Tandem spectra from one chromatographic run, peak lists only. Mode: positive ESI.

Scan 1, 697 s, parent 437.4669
419.333:999 239.125:461 421.283:376 420.374:256 401.252:248 361.280:209 299.182:170 381.225:166 311.194:136 275.189:130

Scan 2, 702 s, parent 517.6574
437.318:999 419.285:429 438.296:322 461.196:256 379.150:232 401.280:214 393.113:166 293.200:137 421.193:129 309.267:113

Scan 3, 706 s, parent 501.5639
403.343:999 421.331:513 445.189:434 307.234:329 404.313:308 363.136:225 277.211:204 377.143:187 267.236:172 309.266:153

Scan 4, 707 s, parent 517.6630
437.338:999 419.239:383 379.164:333 401.280:278 438.313:234 461.182:222 393.154:142 375.330:136 391.122:119 309.302:116

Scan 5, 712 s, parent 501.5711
403.330:999 421.328:547 404.302:397 445.210:375 307.212:372 375.124:338 363.142:290 267.249:254 377.155:226 277.144:196

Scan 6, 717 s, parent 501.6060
403.292:999 421.333:615 445.191:335 404.334:293 307.266:271 375.168:255 377.100:218 277.179:199 363.141:156 422.353:156

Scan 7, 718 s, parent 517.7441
437.321:999 419.276:391 401.336:343 438.320:290 461.210:260 379.132:199 339.085:150 420.222:147 393.147:141 391.190:136

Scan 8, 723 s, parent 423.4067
367.220:999 405.332:882 299.152:645 285.151:609 387.273:508 295.176:454 279.140:408 297.200:388 267.212:372 261.164:369

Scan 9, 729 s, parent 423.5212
405.277:999 404.349:754 407.237:663 367.219:488 387.263:473 406.229:320 325.219:305 267.109:279 297.201:278 285.144:259

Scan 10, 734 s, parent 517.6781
437.353:999 419.314:655 401.322:294 438.329:290 461.224:255 309.249:206 420.292:196 339.113:159 391.063:149 375.287:139

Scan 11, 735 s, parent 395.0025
377.259:999 311.221:490 375.326:380 293.214:293 269.201:251 313.202:251 337.192:139 267.225:134 335.274:127 271.173:126

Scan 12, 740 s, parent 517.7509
437.330:999 419.295:489 379.140:285 461.181:247 438.319:236 401.292:199 393.086:197 309.258:168 420.303:160 391.123:144

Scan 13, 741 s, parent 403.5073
307.266:999 279.230:420 387.294:406 333.235:361 251.180:341 277.184:310 347.280:309 319.234:220 361.277:211 305.208:202

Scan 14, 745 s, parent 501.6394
403.300:999 421.329:593 445.194:427 307.229:410 404.343:367 363.113:272 377.155:263 422.360:250 375.143:223 446.236:180

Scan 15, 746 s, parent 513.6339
495.266:999 435.331:406 311.212:257 496.262:205 436.321:191 417.316:96 312.232:81 453.313:73 365.260:60 477.293:51

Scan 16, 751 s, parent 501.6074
403.271:999 421.321:717 404.300:462 307.241:404 445.209:401 363.129:311 375.153:240 267.199:239 277.201:215 377.167:210

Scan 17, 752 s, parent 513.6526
495.283:999 435.318:435 496.248:235 311.196:227 436.318:227 453.301:86 365.208:61 417.292:61 339.189:58 312.166:57

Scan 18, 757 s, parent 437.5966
381.243:999 401.328:886 419.289:808 299.170:688 313.212:598 307.231:549 309.270:404 267.181:390 382.226:321 211.128:312

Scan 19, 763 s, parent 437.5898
381.246:999 419.316:975 401.314:806 299.223:680 313.215:476 307.211:418 259.154:354 267.183:306 311.212:303 339.184:276

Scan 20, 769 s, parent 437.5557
401.330:999 419.313:930 381.256:869 299.192:722 275.157:518 313.175:423 307.244:400 267.163:325 287.201:292 353.195:281

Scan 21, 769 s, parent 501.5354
403.309:999 421.311:598 307.222:428 445.198:369 363.167:344 404.315:326 377.162:200 277.176:187 375.138:183 267.191:156

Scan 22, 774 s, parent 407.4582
389.278:999 269.183:373 351.234:327 281.138:300 390.277:295 229.108:292 307.218:280 211.093:257 283.183:249 263.147:242

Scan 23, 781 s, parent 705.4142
577.285:999 350.193:961 578.310:293 477.249:229 351.191:225 232.115:151 368.212:136 478.223:89 579.257:44 352.166:31

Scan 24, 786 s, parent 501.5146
403.324:999 421.335:537 445.203:284 307.228:270 404.310:227 363.149:225 277.198:178 375.124:177 377.155:171 267.205:166

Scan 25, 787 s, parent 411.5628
393.316:999 394.279:296 191.080:227 173.120:94 215.135:89 267.131:82 213.141:62 231.124:61 175.077:52 323.211:45

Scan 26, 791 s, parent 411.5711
393.281:999 394.278:280 191.074:224 215.122:81 173.099:64 323.248:54 175.092:47 267.209:44 213.195:43 283.228:40

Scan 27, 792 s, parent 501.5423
403.343:999 421.325:627 445.214:430 307.247:320 404.328:268 363.165:197 377.171:185 267.210:173 277.163:132 375.118:128

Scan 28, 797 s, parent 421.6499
403.329:999 307.258:352 404.305:283 277.177:250 365.248:198 283.212:124 265.204:120 308.254:113 225.154:111 297.194:93

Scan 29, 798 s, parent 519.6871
503.362:999 419.359:468 225.088:333 309.384:331 163.116:275 349.116:235 500.060:231 459.273:201 275.240:178 237.240:169

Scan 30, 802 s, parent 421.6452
403.316:999 307.225:324 277.189:306 404.339:300 365.313:171 309.255:115 265.155:114 283.170:107 351.238:106 295.174:102

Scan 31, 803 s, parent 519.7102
438.349:999 483.322:962 441.128:793 503.015:756 503.296:621 207.101:421 443.403:417 171.155:396 166.178:390 502.484:373

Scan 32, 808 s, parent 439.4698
313.211:999 421.325:829 341.205:308 327.203:290 311.270:271 403.327:265 314.219:251 422.321:230 309.236:154 269.208:118

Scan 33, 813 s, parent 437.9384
419.324:999 325.275:389 327.269:372 420.319:331 283.246:186 313.218:168 421.311:153 287.198:152 311.222:121 349.232:109

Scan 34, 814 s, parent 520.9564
503.190:999 461.299:259 476.285:208 484.455:205 367.137:182 459.292:165 511.835:162 517.331:154 441.318:151 502.469:139

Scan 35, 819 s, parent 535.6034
475.310:999 520.235:265 453.474:227 369.250:217 351.274:209 383.176:183 269.167:179 517.528:163 371.111:152 516.213:133

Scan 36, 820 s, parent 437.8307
421.325:999 419.331:911 313.167:345 327.235:313 420.306:247 283.201:202 239.110:200 401.329:189 287.181:188 341.205:160

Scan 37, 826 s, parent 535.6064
311.316:999 475.327:881 517.256:817 477.268:673 525.615:642 516.380:487 519.266:395 517.518:380 392.258:321 393.316:312

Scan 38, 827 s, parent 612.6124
595.411:999 283.241:381 550.381:359 491.318:350 596.387:270 355.056:267 255.277:244 356.039:210 371.160:196 551.330:169

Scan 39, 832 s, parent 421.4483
403.323:999 295.194:344 307.208:318 404.321:256 277.208:246 402.344:217 309.248:182 405.336:156 365.258:151 225.167:145

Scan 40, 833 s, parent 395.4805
377.257:999 311.197:849 269.172:383 293.217:352 378.243:231 325.173:193 251.196:168 312.259:154 307.288:146 271.159:123

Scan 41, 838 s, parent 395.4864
377.278:999 311.198:387 378.310:155 325.174:133 269.192:129 293.196:124 376.362:97 271.222:88 251.218:77 307.262:64

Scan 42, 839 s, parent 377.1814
358.248:999 251.157:656 225.112:634 293.210:413 157.061:367 195.119:331 171.078:295 253.171:257 223.164:239 249.112:210

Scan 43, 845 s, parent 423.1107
405.333:999 297.238:857 309.257:692 311.236:638 325.215:251 269.253:244 406.342:237 298.220:177 312.217:156 295.213:133

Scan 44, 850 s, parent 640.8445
521.308:999 283.262:798 522.318:382 284.263:214 581.234:141 369.177:49 311.352:44 623.375:34 443.368:29 255.140:26

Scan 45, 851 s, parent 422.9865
403.338:999 307.223:741 405.334:718 297.212:604 309.240:435 267.256:415 295.151:380 311.212:340 269.210:292 308.288:258

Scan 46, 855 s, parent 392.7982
149.039:999 279.033:515 167.008:235 313.155:226 375.275:166 195.110:134 251.077:115 150.033:95 260.903:76 281.161:65

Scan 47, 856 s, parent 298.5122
183.086:999 169.084:773 157.188:633 158.058:545 279.192:496 245.209:418 280.200:417 145.113:380 100.042:366 177.056:361

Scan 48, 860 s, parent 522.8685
298.328:999 270.326:759 299.339:138 505.279:46 268.291:37 296.306:32 507.362:27

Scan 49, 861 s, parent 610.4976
355.051:999 356.033:291 268.953:122 357.006:101 284.970:94 269.981:51 549.399:31 285.904:24 283.256:24 286.923:21

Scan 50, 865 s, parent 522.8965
298.338:999 507.266:213 271.316:176 505.403:156 504.253:112 478.265:75 506.269:67 283.156:60 512.687:57 504.943:53

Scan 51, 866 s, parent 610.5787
355.025:999 356.035:314 268.944:169 357.007:131 284.968:94 269.921:44 285.973:38 270.934:28 414.998:26 287.175:25

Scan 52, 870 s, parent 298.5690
175.108:999 264.147:918 132.928:821 281.173:759 237.186:682 111.116:639 241.185:617 173.115:497 279.136:440 236.022:429

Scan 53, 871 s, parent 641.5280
521.303:999 522.351:289 581.217:128 623.321:88 283.237:80 369.206:62 605.229:56 624.394:41 461.355:41 523.253:37

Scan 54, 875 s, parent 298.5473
280.174:999 241.146:803 282.334:722 157.125:679 149.053:627 201.116:623 123.142:597 280.975:567 211.119:474 174.929:457

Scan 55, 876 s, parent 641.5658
521.333:999 625.334:804 522.338:325 581.203:116 623.421:116 283.261:101 523.388:64 607.324:39 284.237:32 624.858:30

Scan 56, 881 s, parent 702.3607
429.044:999 355.020:390 445.024:309 430.019:280 371.070:252 356.050:147 372.093:90 268.925:90 446.032:88 445.731:68

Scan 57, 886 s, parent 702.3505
429.031:999 355.033:402 445.080:322 430.026:243 371.075:183 222.971:104 446.082:94 683.336:85 504.210:83 666.441:64

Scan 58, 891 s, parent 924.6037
429.025:999 355.047:604 445.009:106 371.031:81 503.035:74 888.697:52 888.353:46 324.933:34 887.582:32 889.879:32

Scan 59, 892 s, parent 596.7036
579.396:999 580.370:190 581.281:112 371.193:87 578.896:76 327.222:75 578.410:59 561.532:53 385.160:43 343.258:43

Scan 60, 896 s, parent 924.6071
429.060:999 355.013:602 371.077:113 445.031:91 888.384:70 887.908:64 502.858:43 887.499:42 324.961:39 518.989:31

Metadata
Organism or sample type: Fungi
Mass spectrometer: amaZon X
Preparation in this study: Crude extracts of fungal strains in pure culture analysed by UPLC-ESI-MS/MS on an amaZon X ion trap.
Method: UPLC-ESI-MS/MS, amaZon X
Setting: root endosphere isolate
Material: crude extract of pure fungal culture
Study: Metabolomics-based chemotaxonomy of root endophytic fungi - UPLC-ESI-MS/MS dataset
